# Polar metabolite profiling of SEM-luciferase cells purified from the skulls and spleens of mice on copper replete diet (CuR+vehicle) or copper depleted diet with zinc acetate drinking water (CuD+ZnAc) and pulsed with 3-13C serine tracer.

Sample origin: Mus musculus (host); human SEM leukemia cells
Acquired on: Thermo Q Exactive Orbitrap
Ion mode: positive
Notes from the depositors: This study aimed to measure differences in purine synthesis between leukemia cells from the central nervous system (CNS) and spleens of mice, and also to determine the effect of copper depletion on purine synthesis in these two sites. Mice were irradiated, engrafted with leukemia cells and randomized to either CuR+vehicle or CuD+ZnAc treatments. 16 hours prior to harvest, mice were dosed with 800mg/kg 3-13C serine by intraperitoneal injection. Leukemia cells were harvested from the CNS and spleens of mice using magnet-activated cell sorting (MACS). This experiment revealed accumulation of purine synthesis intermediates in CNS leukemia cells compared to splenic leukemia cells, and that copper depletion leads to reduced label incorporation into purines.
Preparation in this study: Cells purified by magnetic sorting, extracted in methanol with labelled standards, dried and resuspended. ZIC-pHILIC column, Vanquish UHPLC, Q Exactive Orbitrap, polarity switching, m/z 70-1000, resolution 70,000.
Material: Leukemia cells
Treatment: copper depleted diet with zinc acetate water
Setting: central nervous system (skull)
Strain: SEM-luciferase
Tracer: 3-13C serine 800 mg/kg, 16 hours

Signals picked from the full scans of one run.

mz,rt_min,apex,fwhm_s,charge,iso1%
74.096,0.07,3.3e7,55,-,-
124.086,0.07,7.9e6,4,-,-
98.071,0.07,1.9e6,5,-,-
85.076,0.07,1.5e6,5,-,-
71.938,0.21,1.1e6,32,-,-
73.076,0.50,1.3e6,5,-,-
112.086,0.50,1.2e6,5,-,-
124.086,0.64,5.6e6,5,-,-
71.939,0.68,1.2e6,29,-,-
124.086,0.89,1.1e7,5,1,6
85.076,0.89,1.1e6,5,-,-
71.939,0.93,1.1e6,8,-,-
74.096,0.95,1.8e7,7,-,-
124.086,1.01,6.8e6,5,-,-
128.953,1.05,4.1e6,93,-,-
74.096,1.07,1.8e7,21,-,-
112.086,1.19,2.5e6,8,-,-
73.076,1.19,2.1e6,9,-,-
124.086,1.24,1.1e7,4,1,6
98.071,1.24,2.2e6,5,-,-
85.076,1.24,1.3e6,5,-,-
144.927,1.28,1.3e6,85,-,-
74.096,1.36,1.6e7,27,-,-
74.096,1.48,1.4e7,5,-,-
71.939,1.54,1.0e6,12,-,-
98.071,1.59,1.3e6,7,-,-
85.076,1.59,1.1e6,5,-,-
904.562,1.67,4.3e6,13,1,53
790.529,1.67,3.1e6,17,1,52
788.514,1.67,1.7e6,13,1,49
812.513,1.67,1.4e6,15,1,60
627.500,1.69,1.8e6,16,1,50
836.515,1.69,1.2e6,13,1,68
786.568,1.77,3.0e7,18,1,48
74.096,1.77,1.1e7,26,-,-
768.521,1.77,5.0e6,29,1,50
752.526,1.77,3.2e6,29,1,49
766.505,1.77,1.8e6,28,1,48
756.521,1.77,1.6e6,22,1,50
746.535,1.77,1.5e6,28,1,49
724.494,1.77,1.3e6,28,1,51
744.557,1.77,1.2e6,16,1,50
830.538,1.77,1.1e6,25,1,48
760.552,1.79,4.2e7,18,1,48
810.569,1.79,2.1e7,17,1,47
788.583,1.79,2.0e7,23,1,46
782.537,1.79,1.6e7,22,1,50
758.537,1.79,1.5e7,22,1,50
784.552,1.79,1.3e7,18,1,48
732.520,1.79,1.1e7,21,1,42
703.541,1.79,1.1e7,20,1,50
808.553,1.79,9.9e6,20,1,51
734.535,1.79,4.8e6,17,1,49
806.537,1.79,4.6e6,20,1,51
834.569,1.79,3.4e6,17,1,54
836.585,1.79,3.0e6,18,1,53
832.553,1.79,3.0e6,17,1,47
796.589,1.79,2.4e6,18,1,50
744.520,1.79,2.2e6,28,1,43
706.504,1.79,2.2e6,21,1,50
768.558,1.79,2.0e6,20,1,55
746.572,1.79,1.9e6,18,1,51
838.601,1.79,1.5e6,17,1,50
794.573,1.79,1.4e6,16,1,49
85.076,1.79,1.3e6,8,-,-
84.508,1.79,1.3e6,18,-,-
772.589,1.79,1.2e6,22,1,50
124.086,1.81,2.5e7,5,1,6
112.086,1.81,5.3e6,6,-,-
73.076,1.81,4.0e6,5,-,-
98.071,1.81,3.3e6,5,-,-
140.081,1.81,2.0e6,5,-,-
137.082,1.81,2.0e6,8,-,-
122.071,1.81,1.7e6,6,-,-
101.070,1.81,1.5e6,6,-,-
151.097,1.81,1.5e6,6,-,-
97.076,1.81,1.2e6,8,-,-
126.102,1.81,1.2e6,8,-,-
163.097,1.81,1.0e6,8,-,-
311.173,1.83,5.4e6,17,1,18
449.323,1.84,7.7e6,21,1,30
376.240,1.84,7.4e6,21,-,-
356.226,1.84,4.1e6,18,1,23
239.123,1.84,1.2e6,25,-,-
477.351,1.84,1.0e6,20,-,-
393.266,1.86,1.5e7,21,1,23
421.294,1.86,9.7e6,21,1,24
434.287,1.88,2.8e6,23,1,26
442.011,1.90,5.4e6,21,1,19
446.967,1.90,3.7e6,21,-,-
473.980,1.90,2.8e6,22,1,18
377.244,1.90,1.7e6,21,1,18
557.161,1.90,1.6e6,23,-,-
468.945,1.92,4.5e6,32,-,-
870.967,1.92,1.9e6,21,-,-
470.039,1.96,1.5e6,20,-,-
696.404,2.00,1.3e6,16,1,33
440.333,2.00,1.1e6,22,1,27
360.164,2.02,1.8e6,20,1,22
358.184,2.04,4.2e6,20,1,26
264.071,2.04,2.7e6,13,1,14
524.338,2.04,2.3e6,21,1,25
496.310,2.04,2.0e6,18,1,29
692.373,2.04,1.5e6,16,1,38
400.320,2.04,1.2e6,20,1,34
226.177,2.06,2.4e7,14,1,11
244.185,2.06,1.7e7,14,1,12
520.299,2.06,6.0e6,16,1,27
289.239,2.06,5.8e6,14,1,17
564.325,2.06,5.6e6,16,1,26
608.350,2.06,4.1e6,16,1,30
459.042,2.06,3.4e6,10,1,25
302.232,2.06,3.3e6,14,1,16
149.059,2.06,3.2e6,20,1,9
604.319,2.06,3.2e6,15,1,31
560.294,2.06,3.1e6,15,1,27
266.165,2.06,2.9e6,14,1,10
652.377,2.06,2.8e6,16,1,30
648.346,2.06,2.6e6,16,1,26
198.184,2.06,1.5e6,17,-,-
309.215,2.06,1.1e6,18,-,-
648.224,2.09,2.0e6,14,1,34
212.163,2.11,3.4e6,14,1,12
516.268,2.11,2.3e6,14,-,-
230.170,2.11,1.8e6,13,-,-
476.277,2.15,5.9e6,14,1,23
124.086,2.17,9.6e6,8,1,6
432.255,2.17,7.1e6,12,1,22
98.071,2.17,2.2e6,5,-,-
251.179,2.17,2.0e6,15,1,15
85.076,2.17,1.8e6,6,-,-
343.279,2.17,1.6e6,13,1,27
388.235,2.19,8.4e6,9,1,17
344.212,2.19,8.3e6,8,1,16
238.095,2.19,2.1e6,15,1,16
222.028,2.19,1.9e6,8,1,14
472.246,2.19,1.9e6,13,1,25
198.148,2.19,1.8e6,7,-,-
327.187,2.19,1.7e6,9,-,-
428.224,2.19,1.3e6,8,-,-
216.193,2.19,1.2e6,13,-,-
283.165,2.21,3.6e6,13,1,13
214.178,2.21,1.7e6,44,-,-
328.219,2.21,1.1e6,9,-,-
300.190,2.23,5.2e6,13,1,10
431.011,2.25,1.1e6,15,-,-
239.062,2.27,5.5e6,14,1,13
239.144,2.30,8.3e6,14,1,11
284.197,2.32,1.7e6,12,-,-
112.086,2.34,2.5e6,10,-,-
256.169,2.34,1.8e6,17,-,-
192.159,2.36,1.2e7,13,1,9
73.076,2.36,2.7e6,5,-,-
195.122,2.40,1.3e7,14,1,9
240.176,2.40,2.5e6,14,-,-
167.081,2.46,8.5e6,12,1,8
114.091,2.46,2.8e6,14,-,-
121.075,2.46,2.5e6,12,-,-
416.998,2.48,1.7e6,21,1,20
260.178,2.48,1.4e6,20,-,-
149.070,2.48,1.2e6,15,-,-
268.952,2.52,3.8e6,32,1,9
85.076,2.53,2.1e6,6,-,-
138.091,2.55,2.3e6,13,1,10
151.096,2.57,4.8e6,12,1,6
168.122,2.57,1.2e6,12,-,-
130.086,2.57,1.1e6,13,-,-
137.082,2.65,2.5e6,5,-,-
122.071,2.65,2.2e6,5,-,-
136.086,2.65,1.8e6,5,-,-
73.076,2.67,5.4e6,3,-,-
112.086,2.67,5.1e6,5,-,-
98.071,2.67,2.6e6,5,-,-
101.070,2.67,2.5e6,5,-,-
140.081,2.67,2.4e6,5,-,-
97.076,2.67,2.2e6,3,-,-
154.097,2.67,1.7e6,3,-,-
179.092,2.67,1.3e6,7,-,-
163.097,2.67,1.2e6,8,-,-
149.081,2.67,1.1e6,7,-,-
124.086,2.69,2.3e7,5,-,-
472.886,2.75,2.4e6,15,1,18
246.164,2.75,1.6e6,16,-,-
124.086,2.76,1.2e7,5,-,-
473.980,2.82,5.3e6,23,1,20
123.055,2.82,5.1e6,9,1,6
479.916,2.82,1.6e6,28,-,-
102.054,2.84,1.6e6,10,-,-
900.832,2.84,1.2e6,11,1,32
878.849,2.88,4.3e6,11,1,38
98.071,2.88,2.3e6,6,-,-
440.918,2.88,2.0e6,25,-,-
97.076,2.88,1.5e6,8,-,-
450.907,2.90,3.4e7,17,1,17
477.921,2.90,1.0e7,30,1,17
466.878,2.90,9.4e6,18,1,16
873.893,2.90,4.2e6,17,1,35
73.076,2.90,3.2e6,7,-,-
482.876,2.90,2.8e6,17,1,19
112.086,2.90,2.5e6,5,-,-
101.070,2.90,1.8e6,7,-,-
868.859,2.90,1.7e6,10,1,33
140.081,2.90,1.4e6,8,-,-
122.071,2.90,1.4e6,7,-,-
137.082,2.90,1.2e6,9,-,-
154.097,2.90,1.0e6,8,-,-
836.886,2.92,1.4e6,13,1,40
232.150,2.96,5.4e7,14,1,12
447.947,2.96,2.4e7,45,1,16
846.876,2.96,4.0e6,15,1,41
445.920,2.96,1.5e6,39,-,-
225.066,2.99,2.7e6,15,-,-
241.059,2.99,1.3e6,13,-,-
73.076,3.01,1.7e6,5,-,-
101.070,3.01,1.1e6,5,-,-
445.952,3.03,1.9e8,45,1,16
410.918,3.03,3.0e6,45,1,16
449.942,3.03,1.0e6,34,1,16
647.424,3.05,2.3e7,79,1,47
185.091,3.07,1.2e7,17,1,8
442.012,3.07,1.5e6,13,1,20
841.920,3.09,2.1e6,33,1,33
445.984,3.09,1.2e6,45,-,-
418.938,3.17,1.1e7,62,1,16
74.096,3.17,5.6e6,8,-,-
815.905,3.17,4.8e6,62,-,-
73.076,3.17,3.6e6,7,-,-
434.909,3.17,2.2e6,46,1,17
97.076,3.17,1.2e6,10,-,-
98.071,3.17,1.0e6,15,-,-
124.086,3.19,1.0e7,5,1,5
257.070,3.19,7.5e6,41,-,-
241.059,3.22,1.3e6,6,-,-
255.037,3.24,3.1e6,5,-,-
113.070,3.24,2.2e6,17,1,7
74.096,3.34,4.7e6,26,-,-
73.076,3.38,1.8e6,7,-,-
255.037,3.40,4.7e6,3,-,-
124.086,3.45,6.3e6,7,-,-
218.135,3.45,3.4e6,21,1,12
98.071,3.45,1.2e6,6,-,-
220.115,3.55,6.0e6,54,-,-
129.104,3.55,2.8e6,6,-,-
180.086,3.55,2.0e6,25,-,-
339.329,3.55,1.9e6,83,1,15
150.112,3.57,1.3e6,25,-,-
130.158,3.64,9.2e6,30,-,-
143.081,3.66,1.7e6,16,1,6
129.104,3.68,6.5e6,8,-,-
255.037,3.76,4.0e6,13,-,-
114.066,3.80,3.8e6,15,1,4
166.085,3.82,5.2e7,29,1,10
129.104,3.82,8.8e6,8,-,-
130.158,3.82,8.7e6,13,-,-
117.085,3.82,6.1e6,15,1,4
126.100,3.82,1.2e6,29,-,-
124.086,3.86,2.8e6,5,-,-
120.080,3.89,3.6e7,29,1,8
289.045,3.89,2.3e7,23,1,13
176.113,3.89,2.0e7,29,-,-
129.104,3.89,9.2e6,15,-,-
172.106,3.89,1.9e6,29,-,-
175.109,3.89,1.9e6,29,-,-
118.065,3.89,1.2e6,33,1,10
74.096,4.01,3.2e6,11,-,-
809.946,4.03,2.5e7,82,-,-
811.944,4.03,5.7e6,82,-,-
124.086,4.03,4.3e6,5,-,-
338.327,4.07,7.9e6,86,-,-
413.983,4.14,1.4e8,82,1,17
810.949,4.14,8.7e6,82,-,-
137.045,4.14,1.9e6,6,-,-
812.946,4.14,1.7e6,82,1,37
137.045,4.20,2.7e6,9,-,-
92.110,4.22,1.5e6,9,-,-
92.110,4.35,2.1e6,8,-,-
255.037,4.35,1.1e6,6,-,-
204.121,4.37,3.4e7,31,1,10
378.949,4.37,2.2e6,84,-,-
202.070,4.37,1.2e6,20,-,-
130.158,4.51,1.2e7,34,-,-
144.981,4.53,2.7e6,59,1,5
255.037,4.53,2.0e6,5,-,-
192.086,4.54,1.4e6,20,-,-
301.037,4.58,7.3e6,15,1,12
337.017,4.58,2.0e6,18,1,18
814.902,4.60,1.3e7,33,1,36
148.060,4.60,2.4e6,60,-,-
130.158,4.62,1.2e7,5,-,-
74.096,4.62,3.6e6,41,-,-
138.115,4.62,1.1e6,23,-,-
132.101,4.66,3.6e7,39,1,6
139.118,4.66,2.4e7,33,-,-
86.096,4.66,1.0e7,34,1,5
92.110,4.66,4.9e6,14,-,-
450.907,4.66,2.2e6,29,1,17
245.059,4.66,2.1e6,23,1,10
137.045,4.66,1.9e6,20,-,-
263.068,4.68,3.6e6,24,1,14
118.081,4.68,1.8e6,16,-,-
118.089,4.70,1.7e6,22,1,13
120.065,4.72,2.7e6,10,-,-
118.086,4.74,3.3e8,21,1,0
119.089,4.74,1.8e7,22,1,3
92.110,4.74,3.2e6,7,-,-
130.158,4.76,1.2e7,9,-,-
176.139,4.79,1.9e6,21,1,10
104.052,4.79,1.1e6,7,-,-
120.065,4.83,7.7e6,7,-,-
102.054,4.85,3.1e6,8,-,-
138.048,4.89,3.9e6,8,-,-
199.107,4.93,1.7e6,21,-,-
150.058,4.95,5.7e7,24,1,6
156.071,4.95,1.4e7,24,-,-
130.158,4.95,1.2e7,11,-,-
104.052,4.95,3.2e6,23,1,6
88.075,4.95,2.3e6,16,-,-
216.131,4.95,1.7e6,21,-,-
188.070,4.97,2.0e7,21,1,11
205.095,4.97,1.5e7,21,1,12
133.031,4.98,1.1e7,23,1,6
138.048,4.98,4.8e6,17,-,-
152.053,5.02,2.5e6,24,-,-
102.055,5.08,1.2e7,12,-,-
203.102,5.10,1.3e6,29,-,-
185.091,5.20,7.7e6,5,1,9
74.096,5.20,3.7e6,21,-,-
222.094,5.20,2.6e6,54,1,9
102.055,5.35,2.7e7,21,1,4
130.158,5.35,2.5e7,25,1,8
120.065,5.35,2.5e7,44,1,4
209.199,5.35,1.3e6,29,1,15
102.055,5.47,2.3e7,6,-,-
410.051,5.56,2.9e6,5,-,-
233.072,5.56,2.6e6,5,-,-
383.074,5.56,2.6e6,5,-,-
294.072,5.56,2.5e6,5,-,-
276.062,5.56,2.0e6,5,-,-
192.049,5.56,1.9e6,18,-,-
130.086,5.56,1.5e6,17,-,-
428.059,5.56,1.5e6,7,-,-
148.096,5.56,1.5e6,22,1,7
349.071,5.56,1.4e6,7,-,-
275.079,5.56,1.3e6,5,-,-
347.056,5.56,1.3e6,6,-,-
348.040,5.56,1.3e6,6,-,-
388.029,5.56,1.2e6,5,-,-
332.047,5.56,1.2e6,7,-,-
240.046,5.56,1.1e6,5,-,-
366.048,5.56,1.0e6,5,-,-
124.086,5.64,2.0e6,19,-,-
74.096,5.66,3.4e6,17,-,-
146.117,5.75,1.4e6,12,1,8
74.096,5.77,3.0e6,14,-,-
124.099,5.77,2.8e6,12,-,-
178.122,5.79,2.2e6,58,-,-
72.080,5.85,3.2e6,25,1,6
124.099,5.85,3.1e6,14,-,-
836.886,5.87,1.7e6,20,1,35
102.127,5.93,9.5e6,14,1,8
241.150,5.93,1.5e6,22,1,15
176.139,5.93,1.4e6,35,1,8
117.074,5.95,8.0e6,5,-,-
165.050,5.95,3.5e6,22,1,5
116.074,5.99,1.0e6,28,-,-
116.070,6.02,1.8e8,30,1,6
122.084,6.02,1.1e7,29,-,-
139.122,6.02,9.1e6,199,-,-
158.153,6.02,8.2e6,20,1,10
228.083,6.02,5.7e6,5,1,10
70.065,6.02,3.6e6,30,-,-
230.182,6.12,3.4e6,14,1,14
116.067,6.12,1.1e6,24,-,-
124.086,6.14,5.6e6,5,-,-
136.075,6.14,2.4e6,5,-,-
74.096,6.16,3.5e6,12,-,-
116.066,6.16,1.3e6,26,-,-
537.970,6.20,3.2e6,14,1,26
321.115,6.20,3.1e6,21,-,-
145.099,6.20,2.3e6,5,-,-
275.079,6.20,1.0e6,18,-,-
378.120,6.22,1.3e7,17,1,15
170.092,6.25,2.1e7,15,1,9
120.065,6.25,1.3e7,30,1,5
74.096,6.25,5.0e6,13,-,-
182.080,6.27,5.3e7,14,1,10
192.108,6.27,2.1e7,15,-,-
102.054,6.27,5.4e6,11,-,-
123.043,6.27,4.8e6,14,1,8
145.099,6.27,4.6e6,5,-,-
119.049,6.27,2.4e6,15,-,-
111.091,6.27,2.2e6,129,1,9
322.063,6.27,1.4e6,18,-,-
90.091,6.27,1.4e6,15,-,-
73.076,6.27,1.2e6,5,-,-
463.062,6.27,1.2e6,22,-,-
263.068,6.29,1.1e8,17,1,11
245.059,6.29,3.3e7,16,1,11
285.048,6.29,1.6e7,16,1,11
136.075,6.29,1.3e7,10,1,10
